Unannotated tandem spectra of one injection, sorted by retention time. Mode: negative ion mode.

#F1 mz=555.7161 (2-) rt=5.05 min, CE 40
strong (>30%): 218.2973 358.1060 546.7111
medium (5-30%): 78.9578 95.4783 96.0077 132.0908 134.0457 136.3074 155.1922 189.7770 207.7560 218.2708 366.1906 547.2094 555.7194 643.0344

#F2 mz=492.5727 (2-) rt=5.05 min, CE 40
strong (>30%): 78.9581 96.9682 111.0190 138.9960 218.2692 218.3096 224.8199 224.8423 899.7235
medium (5-30%): 81.9698 100.7729 171.3838 186.5374 211.0013 218.2267 267.2356 621.7759 788.8062

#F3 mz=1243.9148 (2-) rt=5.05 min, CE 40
strong (>30%): 1069.3275 1069.8317 1225.4293 1243.9119
medium (5-30%): 186.0762 214.0709 258.0623 280.0440 296.0093 303.4334 577.0646 887.2639 903.2340 1070.3228 1070.8285 1213.4626 1213.9196 1214.4310 1224.4384 1224.9420 1225.9242 1226.4360

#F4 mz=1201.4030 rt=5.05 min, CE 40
strong (>30%): 140.7732 158.4599 294.1195 303.4412 695.5906 922.7518

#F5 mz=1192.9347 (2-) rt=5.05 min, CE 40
strong (>30%): 1192.9304
medium (5-30%): 214.0713
weak (<5%): 186.0763 198.0396 215.0747 216.0504 256.0828 258.0618 298.0952 298.2197 300.0717 318.0819 999.3738 1092.9114 1093.4152 1098.9094 1099.3998 1155.4341 1170.4476 1171.4253 1183.4309 1183.9290

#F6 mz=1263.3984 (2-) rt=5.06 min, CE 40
strong (>30%): 1263.4010
medium (5-30%): 214.0714 1214.4379
weak (<5%): 182.9619 186.0756 198.0398 208.9776 211.9650 216.0508 280.0437 303.4524 318.0826 581.1324 653.1524 715.1593 1070.3217 1214.9348 1240.4031 1240.8958 1241.4020 1245.4011 1245.8933

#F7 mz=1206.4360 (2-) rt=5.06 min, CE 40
strong (>30%): 214.0708 217.9958 218.0218
medium (5-30%): 168.2053 232.5309 295.7704 303.4602 309.9465 1106.3904

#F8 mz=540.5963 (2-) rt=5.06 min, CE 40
strong (>30%): 78.9577 100.0028 144.0294 148.0618
medium (5-30%): 111.0187 125.7282 125.7382 128.0340 134.0460 134.4006 157.0980 287.7765 583.9100 609.1590 937.1761

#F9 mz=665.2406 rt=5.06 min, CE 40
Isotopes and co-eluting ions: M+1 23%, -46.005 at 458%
strong (>30%): 128.0342 217.8957 217.9221
medium (5-30%): 78.9576 102.0545 353.8048

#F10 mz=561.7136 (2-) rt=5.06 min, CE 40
strong (>30%): 78.9578 218.3348 561.7151
medium (5-30%): 85.6330 107.6484 127.0508 128.0345 136.4897 149.3089 189.0872 190.8168 260.0710 362.0054 418.9731 552.7125 819.0306

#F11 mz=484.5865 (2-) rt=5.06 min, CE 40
strong (>30%): 78.9578 134.0458 218.7447 218.7714
medium (5-30%): 75.4546 76.3774 96.9685 168.8270 180.0343 269.1910 389.2917

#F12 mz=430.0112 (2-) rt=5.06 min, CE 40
strong (>30%): 78.9578 204.0524
medium (5-30%): 69.3325 73.3900 134.0457 149.0327 176.0550 218.7390 224.8301 236.0784 250.3752 357.9282 382.5484

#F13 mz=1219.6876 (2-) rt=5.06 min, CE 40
strong (>30%): 214.0713 217.6049 217.6314 1186.4294 1213.4390 1213.9390 1214.4287 1224.4406 1224.9315 1225.4147
medium (5-30%): 216.0510 300.0740 303.4422 1146.0818 1146.4116 1152.1138 1152.4271 1185.7883 1186.0920 1186.7590 1214.9202 1225.9253

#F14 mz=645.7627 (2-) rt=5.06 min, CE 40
strong (>30%): 128.0335 303.4301 303.4702 645.7661 698.1384
medium (5-30%): 127.0499 145.1094 279.9133 568.6660 610.8365

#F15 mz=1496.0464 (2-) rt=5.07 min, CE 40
strong (>30%): 1496.0452
medium (5-30%): 214.0713 216.0506 300.0720 1487.0380 1487.5400 1488.0405
weak (<5%): 215.0750 218.7463 234.0616 258.0610 318.0829 374.1160 606.2132 1192.4321 1192.9227 1213.4386 1213.9272 1396.5261 1397.0092 1402.5004 1488.5320

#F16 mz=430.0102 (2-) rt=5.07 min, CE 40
strong (>30%): 78.9578 204.0521 236.0782
medium (5-30%): 61.9830 62.9332 65.0399 121.6295 134.0461 192.3655 243.5434 303.4407 382.5496 461.5780 550.7623 552.0500 600.5340 688.9957 695.2712 831.3065

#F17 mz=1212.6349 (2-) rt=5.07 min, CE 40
strong (>30%): 214.0714
medium (5-30%): 186.0760 198.0399 216.0504 258.0614 300.0717 303.3465 318.0818 1113.9154 1119.8977 1176.4390 1204.4358
weak (<5%): 1020.3699 1204.9209 1214.4578

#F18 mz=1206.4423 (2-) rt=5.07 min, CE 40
strong (>30%): 214.0712 303.4326 303.4663 1206.4528
medium (5-30%): 207.9237 854.1895 1821.9338

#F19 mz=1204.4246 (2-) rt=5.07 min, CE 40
strong (>30%): 1204.4208
medium (5-30%): 214.0719 1195.3953
weak (<5%): 186.0763 209.7796 216.0515 221.0062 241.8694 245.7273 280.0439 282.8104 303.4440 382.5149 797.5314 1110.8846 1194.9344 1213.9393

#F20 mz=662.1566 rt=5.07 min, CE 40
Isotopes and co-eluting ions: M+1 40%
strong (>30%): 78.9579 128.0345 662.1578
medium (5-30%): 61.9858 203.8345 304.6999 504.0955 593.2617

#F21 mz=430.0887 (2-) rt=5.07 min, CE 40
strong (>30%): 78.9578 204.0516
medium (5-30%): 91.8247 104.8970 115.9184 134.0461 154.0840 225.0487 236.0793 303.4504 382.5510 383.0532 488.0344 564.5491 655.1606 695.6671

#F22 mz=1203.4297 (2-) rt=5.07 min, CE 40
strong (>30%): 1203.4164
medium (5-30%): 214.0716 280.0435 303.4268 303.4615 1213.4407 2300.9526
weak (<5%): 221.0054 229.5755 328.7289 379.7780 752.8260 1109.8738

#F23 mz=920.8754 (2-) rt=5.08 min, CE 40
strong (>30%): 128.0340 202.0713 282.1091 371.1566 548.2091 660.2732 920.8696
medium (5-30%): 127.0499 129.0656 142.0497 143.0814 154.0975 171.0765 189.0871 216.1347 238.1190 260.1245 300.1198 389.1673 405.1508 661.2769 902.3638

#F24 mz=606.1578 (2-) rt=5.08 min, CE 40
strong (>30%): 158.9241 217.9093 217.9361 606.1595
medium (5-30%): 128.0343 160.6762 178.9190 272.9574 288.7644 291.5343 300.0269 335.7442 402.9915 674.2264 1028.9945

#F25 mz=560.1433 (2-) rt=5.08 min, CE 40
strong (>30%): 78.9579 158.9245 220.9932 560.1387
medium (5-30%): 85.9493 86.0765 111.0195 123.7079 173.4521 178.8828 221.0200 221.0738 611.9622 830.6940 837.7078

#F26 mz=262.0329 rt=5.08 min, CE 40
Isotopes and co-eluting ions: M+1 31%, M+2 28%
strong (>30%): 99.9243 194.0438 221.3024
medium (5-30%): 61.4110 66.2417 69.6985 78.7487

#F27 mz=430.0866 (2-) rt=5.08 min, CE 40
strong (>30%): 78.9578
medium (5-30%): 65.5172 134.0463 158.9247 164.5867 204.0515 236.0787 299.5696 303.4662 382.5516 607.1116 638.2123 694.9550 702.9310
weak (<5%): 72.6797 127.8303 128.4350

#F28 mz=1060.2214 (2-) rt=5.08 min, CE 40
strong (>30%): 148.0617 211.0006 915.1819 1060.2258
medium (5-30%): 224.8373 328.0448 342.0584 346.0553 609.1586 901.1676 916.1884
weak (<5%): 151.2803 174.9791 192.9898 243.7694 246.6236 259.2292 272.9584 392.4802 927.1405 951.3638 1604.4377

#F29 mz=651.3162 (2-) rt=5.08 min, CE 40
strong (>30%): 633.2596 651.3171
medium (5-30%): 113.4210 128.0341 193.2014 275.4428 276.7178 303.4386 388.1173 398.8890

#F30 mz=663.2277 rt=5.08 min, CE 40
strong (>30%): 78.9578 128.0340
medium (5-30%): 56.9396 63.9127 88.0393 115.9071 146.0454

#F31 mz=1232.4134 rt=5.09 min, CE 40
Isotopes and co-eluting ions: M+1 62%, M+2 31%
strong (>30%): 85.0283 100.0387 127.0391 214.0710 218.0128 296.0101 1232.4181
medium (5-30%): 97.0282 108.0196 109.0279 112.0389 113.0231 115.0023 126.0543 128.0325 142.0493 154.0497 165.0217 512.6653 1058.3505

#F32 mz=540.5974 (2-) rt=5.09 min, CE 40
strong (>30%): 78.9578 100.0028 144.0288 148.0618 219.1036 937.1667
medium (5-30%): 96.9682 111.0188 128.0342 211.0017 219.1300 259.1535 696.3746 716.5682

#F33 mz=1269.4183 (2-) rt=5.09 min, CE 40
strong (>30%): 186.0768 280.0434 1072.3376 1072.8337
medium (5-30%): 177.0157 214.0710 216.0494 543.0844 561.0972 887.2646 888.2687 1073.3376 1213.4388 1213.9365 1214.4315 1235.4382 1235.9171 1251.3783 1251.8884 1958.5826 2306.7354 2307.7424

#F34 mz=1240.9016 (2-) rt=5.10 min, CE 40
strong (>30%): 1240.9039
medium (5-30%): 213.9802 214.0709 720.1577 1146.8635 1231.3944
weak (<5%): 171.9691 184.9531 225.9801 239.9946 267.9914 299.9808 303.4282 461.0883 503.0985 512.2962 695.8607 721.1573 875.2241 1047.3291 1231.8977 2298.7256

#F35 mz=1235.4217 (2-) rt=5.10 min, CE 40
strong (>30%): 1235.4259
medium (5-30%): 214.0714 280.0431
weak (<5%): 177.0156 186.0764 216.0496 217.7611 221.0060 308.8416 308.9661 418.0370 449.1770 543.0828 561.0933 670.2086 688.2173 887.2645 1061.3379 1091.3518 1091.8521 1141.8816 1142.3766

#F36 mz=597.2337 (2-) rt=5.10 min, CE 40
strong (>30%): 597.2338
medium (5-30%): 89.0231 218.2077 274.0923 588.2360
weak (<5%): 85.3520 88.0388 100.0388 127.0500 128.0337 138.0542 184.0592 191.7405 256.0822 371.1556 459.1589 477.1701 610.6898 649.6830 652.2831 680.2539 1174.2800

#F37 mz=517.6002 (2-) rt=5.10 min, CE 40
strong (>30%): 78.9576 110.0346 111.0185 134.0461 221.1942 438.0728 451.0636
medium (5-30%): 96.9682 101.9415 116.0704 128.0338 156.5327 160.0248 211.0000 233.1262 246.7615 290.6650 346.0537 508.7527

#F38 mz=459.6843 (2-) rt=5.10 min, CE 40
strong (>30%): 217.7138 459.6826
medium (5-30%): 67.9454 73.7811 78.9579 100.0386 125.2488 236.5653 252.6834 303.4563 774.8538 808.6773

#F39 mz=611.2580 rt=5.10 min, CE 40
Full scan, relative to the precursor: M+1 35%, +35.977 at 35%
strong (>30%): 78.9579 611.2591
medium (5-30%): 79.0940 92.9233 154.0612 231.9182 254.1923 347.6772 357.6596

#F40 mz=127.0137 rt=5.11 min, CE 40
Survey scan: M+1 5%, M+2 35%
strong (>30%): 127.0136
medium (5-30%): 85.0285 86.0237 99.0074 100.0392
weak (<5%): 84.8997

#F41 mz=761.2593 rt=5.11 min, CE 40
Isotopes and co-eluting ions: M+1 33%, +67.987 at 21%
strong (>30%): 144.1567 255.9940 350.1269 433.1312 761.2543
medium (5-30%): 290.0919

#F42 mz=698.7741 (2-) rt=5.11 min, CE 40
strong (>30%): 698.7731
medium (5-30%): 100.0392 128.0342 219.2262
weak (<5%): 110.0229 112.0391 127.0495 138.2453 154.0496 184.0598 202.0706 219.2007 260.1243 274.0900 282.1067 371.1556 477.1714 494.6123 548.2098 660.2789 689.7579 912.6929

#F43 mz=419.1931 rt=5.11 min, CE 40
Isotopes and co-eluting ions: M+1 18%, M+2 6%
strong (>30%): 218.8930 419.1959
medium (5-30%): 78.9576 81.9497 88.0390 88.0457 119.0487 145.0607 165.1440 180.0652 198.0324 218.8670 237.1351 238.1196 247.2166

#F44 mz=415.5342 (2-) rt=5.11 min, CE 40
strong (>30%): 78.9578
medium (5-30%): 83.4192 155.4457 214.9125 221.8767 575.3773 752.1237 757.0292

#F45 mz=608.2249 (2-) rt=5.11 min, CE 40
strong (>30%): 89.0228 96.0075 100.0382 128.0345 140.3380 143.4864 148.0613 165.7538 217.6876 217.7369 224.8371 365.5212

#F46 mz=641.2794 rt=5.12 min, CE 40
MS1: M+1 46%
strong (>30%): 78.9577 128.0342 441.9862
medium (5-30%): 249.0291 271.1452 443.4627 522.1467 637.6742

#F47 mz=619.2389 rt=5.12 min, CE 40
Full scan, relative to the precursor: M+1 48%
strong (>30%): 128.0343 619.2409
medium (5-30%): 78.9576 94.9706 114.8965 127.0863 146.0437 528.0673 531.0443

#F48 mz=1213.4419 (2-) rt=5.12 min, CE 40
strong (>30%): 1213.4247
medium (5-30%): 214.0714 216.0505
weak (<5%): 186.0761 198.0399 215.0745 256.0817 258.0618 300.0718 303.3456 303.4705 318.0820 1020.3677 1113.9175 1114.4154 1119.8978 1120.3871 1176.4465 1176.9290 1204.4392 1204.9340 1205.4269

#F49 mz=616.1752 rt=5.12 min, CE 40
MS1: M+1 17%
strong (>30%): 128.0341 146.0451 219.9389 516.1608
medium (5-30%): 78.9578 82.0286 102.0548 127.0497 147.9763 278.8849 494.2168 616.1793

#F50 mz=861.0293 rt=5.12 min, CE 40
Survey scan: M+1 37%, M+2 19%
strong (>30%): 78.9579 221.8172 230.8544 292.8109 310.8206 324.8008 861.0363
medium (5-30%): 76.0223 104.8820 127.0798 128.0338 158.9255 168.8031 182.1975 250.1690 309.3299 309.8143 725.8430

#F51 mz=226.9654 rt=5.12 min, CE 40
strong (>30%): 130.9824 137.0011 142.9914 158.9770 162.9982 180.9913
medium (5-30%): 92.9945 135.0052 166.1985 208.9752

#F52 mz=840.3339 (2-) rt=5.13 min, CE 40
strong (>30%): 840.3260
medium (5-30%): 128.0340 202.0706 223.7949 395.0972
weak (<5%): 157.8454 158.9234 189.0868 223.8161 250.7926 299.0770 300.1167 344.0387 405.1477 424.5735 454.2745 493.0698 510.9013 548.2083 731.2751 831.3224 1143.6917

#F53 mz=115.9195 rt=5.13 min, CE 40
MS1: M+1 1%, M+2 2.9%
strong (>30%): 99.9246 115.9195
medium (5-30%): 73.0282
weak (<5%): 98.0235 100.9246

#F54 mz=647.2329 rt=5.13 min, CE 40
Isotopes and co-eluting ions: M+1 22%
strong (>30%): 128.0341 647.2260
medium (5-30%): 77.0103 102.0546 146.0446 223.1673 223.1900 275.0906 424.2451 630.2548

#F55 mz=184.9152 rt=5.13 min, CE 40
strong (>30%): 116.9273
medium (5-30%): 87.0073 96.9586 97.0647 101.0029 116.9943 121.0088 123.0060 140.8985 141.0909 144.9890 156.8935 156.9540 164.9961
weak (<5%): 57.0131 92.9950 117.9269 140.9594 170.0205

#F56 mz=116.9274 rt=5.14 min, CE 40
strong (>30%): 116.9277
medium (5-30%): 99.9246
weak (<5%): 73.0283 100.9249

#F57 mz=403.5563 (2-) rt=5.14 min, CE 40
strong (>30%): 78.9579 134.0460
medium (5-30%): 96.9683 158.9243 382.5503 403.5554 728.1525
weak (<5%): 174.9791 211.0007 272.9573 315.0229 336.0280 339.0785 357.0888 381.0887 408.0128

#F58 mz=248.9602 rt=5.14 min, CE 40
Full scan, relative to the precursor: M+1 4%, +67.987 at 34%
strong (>30%): 112.9843
medium (5-30%): 145.0092
weak (<5%): 50.0604 101.0195 116.9948 118.9937 144.9885 164.9965 178.9956 185.0223

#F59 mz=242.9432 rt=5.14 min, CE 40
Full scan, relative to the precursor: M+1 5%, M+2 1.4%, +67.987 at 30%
strong (>30%): 146.9601 174.9552
medium (5-30%): 118.9648
weak (<5%): 68.9946 128.9957 138.9984 152.9181

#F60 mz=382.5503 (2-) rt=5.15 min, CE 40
strong (>30%): 78.9578 134.0460
medium (5-30%): 57.4999 57.8354 67.5504 78.7854 96.9678 106.3154 108.8404 115.0026 154.3307 158.2909 158.9246 206.0682 217.3307 223.5694 223.5939 234.3532 250.0547 315.0218 382.5521 686.1453

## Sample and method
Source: Edwardsiella tarda
Mass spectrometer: Agilent 6470A
Medium: M9 minimal medium
Treatment: exogenous L-arginine
Strain: ATCC 15947
Time: 5 h
Material: Bacterial cells
Sample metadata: sample source: Wild-type
Data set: Impact of Exogenous Arginine Addition on the Bacterial Metabolome
